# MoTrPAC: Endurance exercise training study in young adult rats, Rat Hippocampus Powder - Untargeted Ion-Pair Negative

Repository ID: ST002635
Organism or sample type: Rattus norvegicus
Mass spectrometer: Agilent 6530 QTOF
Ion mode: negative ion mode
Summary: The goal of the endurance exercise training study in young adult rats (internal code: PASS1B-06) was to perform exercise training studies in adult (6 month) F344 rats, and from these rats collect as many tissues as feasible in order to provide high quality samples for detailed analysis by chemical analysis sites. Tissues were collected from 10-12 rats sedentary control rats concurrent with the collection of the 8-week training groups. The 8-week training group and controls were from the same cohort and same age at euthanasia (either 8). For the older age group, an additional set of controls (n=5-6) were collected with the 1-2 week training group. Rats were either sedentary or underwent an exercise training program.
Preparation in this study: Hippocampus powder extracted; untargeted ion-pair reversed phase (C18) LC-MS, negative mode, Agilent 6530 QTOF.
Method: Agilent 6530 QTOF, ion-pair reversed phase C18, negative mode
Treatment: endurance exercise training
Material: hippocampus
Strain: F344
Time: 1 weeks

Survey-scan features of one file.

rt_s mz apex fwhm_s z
464 867.049 1.9e3 4 -
464 423.022 1.6e3 7 -
464 682.089 1.3e3 9 -
464 601.004 1.2e3 10 -
464 496.191 1.1e3 15 -
464 943.002 1.0e3 6 -
465 541.035 4.9e3 7 1
465 451.002 3.7e3 7 -
465 445.010 3.6e3 8 -
465 823.044 2.1e3 6 -
465 603.001 1.7e3 13 -
465 801.062 1.6e3 8 -
465 639.003 1.5e3 7 -
465 1052.952 1.4e3 28 -
465 584.994 1.3e3 5 -
465 346.296 1.0e3 14 -
466 168.991 2.6e3 7 -
466 548.098 1.8e3 6 -
466 711.030 1.7e3 5 -
466 96.970 1.6e3 13 -
466 733.013 1.1e3 5 -
467 429.021 4.1e3 7 -
467 268.916 3.3e3 11 -
468 903.013 1.1e3 5 -
469 338.988 1.1e3 10 -
469 549.254 1.1e3 5 -
470 865.070 1.1e3 6 -
471 515.008 5.2e3 8 1
471 983.994 3.2e3 13 1
471 509.016 2.3e3 7 -
471 797.020 2.0e3 6 -
471 706.992 1.9e3 6 -
471 465.024 1.7e3 4 -
471 702.136 1.5e3 7 -
471 1143.037 1.5e3 11 1
471 599.985 1.5e3 8 -
471 536.991 1.4e3 6 -
471 1189.097 1.2e3 5 -
471 567.049 1.0e3 5 -
472 605.040 4.9e3 7 1
472 861.026 4.7e3 7 1
472 427.013 3.3e3 7 -
472 685.013 2.6e3 7 -
472 503.000 2.5e3 7 -
472 429.988 2.4e3 6 -
472 469.229 2.3e3 7 -
472 511.037 2.2e3 6 -
472 471.039 2.1e3 5 -
472 627.067 2.0e3 7 -
472 946.005 1.4e3 6 -
472 627.019 1.4e3 5 -
472 1135.020 1.2e3 6 -
472 545.066 1.2e3 7 -
473 951.057 5.2e3 7 1
473 839.043 5.2e3 7 1
473 691.028 4.3e3 6 1
473 1031.028 3.3e3 6 1
473 1185.057 2.9e3 6 1
473 1163.079 2.6e3 6 1
473 1009.046 2.5e3 6 1
473 405.031 2.5e3 6 -
473 789.002 2.3e3 7 -
473 423.968 2.0e3 7 -
473 1113.036 1.8e3 5 -
473 745.032 1.6e3 6 -
473 1036.038 1.5e3 6 1
473 769.991 1.5e3 9 -
473 1053.009 1.5e3 5 -
473 1094.021 1.3e3 6 -
473 713.010 1.2e3 6 -
473 188.017 1.2e3 6 -
473 945.040 1.2e3 8 -
473 630.110 1.1e3 8 -
473 921.044 1.1e3 5 -
473 855.007 1.1e3 9 -
473 78.960 1.1e3 14 -
473 505.976 1.0e3 4 -
474 420.998 4.4e3 7 1
474 754.024 4.1e3 12 1
474 1100.042 2.5e3 5 1
474 767.022 2.1e3 6 -
474 481.017 1.6e3 7 -
474 748.005 1.5e3 5 -
474 1137.990 1.2e3 4 -
474 1116.008 1.2e3 10 -
474 939.991 1.1e3 6 -
474 768.965 1.0e3 7 -
478 708.035 5.2e3 5 -
478 693.025 4.1e3 4 -
478 1078.049 3.1e3 4 1
478 1041.053 2.9e3 5 -
478 793.009 2.2e3 4 -
478 1019.073 2.0e3 5 -
478 1032.057 2.0e3 4 -
479 1034.084 5.0e3 5 1
479 1071.076 4.2e3 5 -
479 1065.068 2.9e3 4 -
479 466.013 2.4e3 4 -
479 981.975 2.0e3 5 -
479 955.928 2.0e3 5 -
479 1098.091 1.4e3 4 -
479 268.904 1.2e3 5 -
479 992.060 1.2e3 5 -
479 1051.898 1.1e3 5 -
480 1049.094 4.9e3 5 1
480 517.013 3.5e3 5 -
480 1043.081 2.7e3 7 -
480 833.019 2.2e3 8 -
480 59.012 2.1e3 7 -
480 749.055 2.1e3 5 -
480 1082.083 1.9e3 4 -
480 1087.046 1.8e3 4 -
480 459.998 1.6e3 4 -
480 1007.068 1.4e3 6 -
480 782.081 1.3e3 4 -
480 917.032 1.3e3 4 -
480 1149.041 1.2e3 5 -
480 1061.102 1.1e3 4 -
480 739.015 1.0e3 4 -
481 817.019 4.5e3 5 -
481 363.037 3.6e3 4 -
481 1139.045 2.9e3 4 -
481 429.214 2.0e3 4 -
481 1124.037 1.8e3 4 -
481 826.009 1.7e3 4 -
481 410.016 1.5e3 4 -
481 852.000 1.4e3 4 -
481 830.016 1.2e3 4 -
481 78.957 1.2e3 10 -
482 770.020 1.6e3 7 -
482 718.068 1.0e3 10 -
485 384.033 3.8e3 6 -
485 1139.103 3.2e3 5 -
485 348.044 2.5e3 4 -
485 466.037 2.2e3 8 -
485 460.021 1.7e3 7 -
485 1148.099 1.7e3 5 1
485 1124.090 1.5e3 5 -
485 848.035 1.5e3 7 1
485 469.014 1.4e3 9 -
485 811.041 1.3e3 6 -
485 902.260 1.1e3 5 -
486 817.057 4.7e3 7 1
486 917.050 2.2e3 8 -
486 911.028 1.6e3 9 -
486 867.050 1.6e3 7 -
486 854.051 1.1e3 7 -
486 1093.109 1.1e3 5 -
486 542.022 1.0e3 7 -
486 532.005 1.0e3 12 -
487 957.968 1.3e3 9 -
487 852.038 1.2e3 6 -
488 463.010 1.5e3 20 -
488 699.073 1.3e3 7 -
489 721.058 1.1e3 9 -
489 1051.947 1.1e3 24 -
490 505.000 1.2e3 21 -
490 878.741 1.1e3 7 -
491 982.020 2.1e3 63 -
493 219.978 1.3e3 13 -
493 1041.040 1.1e3 22 -
497 381.009 1.1e3 20 -
498 422.998 1.4e3 14 -
499 134.047 1.3e3 5 -
500 658.262 1.1e3 11 1
501 130.945 2.3e3 13 -
502 434.072 1.5e3 8 -
504 116.929 1.4e3 9 -
507 59.015 4.4e3 5 -
507 132.924 1.0e3 25 -
508 608.029 1.8e3 4 -
509 1169.121 4.7e3 4 -
509 709.119 4.6e3 16 -
509 813.072 4.6e3 16 1
509 1081.139 3.8e3 11 -
509 794.060 3.3e3 13 -
509 670.092 2.3e3 13 -
509 516.052 2.2e3 8 -
509 1057.187 1.8e3 10 -
509 1118.084 1.7e3 14 -
509 809.061 1.4e3 11 -
509 926.332 1.3e3 14 -
510 1096.102 4.2e3 11 -
510 504.045 3.7e3 14 -
510 1070.650 3.1e3 11 2
510 1098.099 2.5e3 11 1
510 63.401 1.9e3 8 -
510 1013.161 1.9e3 11 -
510 410.055 1.8e3 9 -
510 67.032 1.3e3 9 -
510 486.099 1.3e3 6 -
510 576.076 1.1e3 11 -
510 80.389 1.1e3 6 -
511 1059.156 3.5e3 9 2
511 63.455 3.2e3 8 -
511 61.010 2.3e3 5 -
511 61.222 2.2e3 7 -
511 63.293 1.9e3 9 -
511 793.043 1.7e3 13 -
511 102.238 1.4e3 9 -
